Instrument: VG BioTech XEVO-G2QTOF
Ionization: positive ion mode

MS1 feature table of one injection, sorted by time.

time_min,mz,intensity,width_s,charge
3.43,125.095,2.5e2,21,-
3.43,193.158,2.5e2,7,-
3.43,519.233,2.3e2,11,-
3.43,657.277,2.2e2,8,-
3.44,750.324,7.4e2,12,-
3.44,147.043,5.4e2,11,-
3.44,528.276,3.7e2,4,-
3.44,550.250,2.6e2,11,-
3.44,125.097,2.3e2,12,-
3.44,707.193,1.9e2,7,-
3.46,433.246,1.7e2,7,-
3.48,451.171,5.5e2,10,-
3.48,440.112,5.5e2,6,-
3.48,165.089,5.4e2,6,-
3.48,219.174,4.8e2,4,-
3.48,427.158,4.8e2,9,-
3.48,435.166,4.6e2,6,-
3.48,643.270,2.9e2,6,-
3.48,145.047,2.1e2,19,-
3.48,141.092,1.9e2,11,-
3.50,137.096,4.4e2,6,-
3.50,167.106,3.5e2,10,-
3.50,169.086,2.9e2,7,-
3.50,121.102,2.8e2,10,-
3.53,640.272,7.2e2,11,-
3.53,590.270,6.9e2,12,-
3.53,753.315,1.9e2,8,-
3.53,387.155,1.9e2,11,-
3.53,186.959,1.4e2,11,-
3.53,167.067,1.4e2,10,-
3.55,421.137,3.4e2,9,-
3.57,750.314,6.1e2,12,-
3.57,173.130,6.0e2,9,-
3.57,176.154,2.3e2,12,-
3.59,241.073,4.3e2,7,-
3.59,97.028,3.8e2,4,-
3.59,85.028,3.4e2,3,-
3.59,325.110,3.4e2,9,-
3.59,520.193,2.2e2,12,-
3.60,255.191,6.1e2,9,-
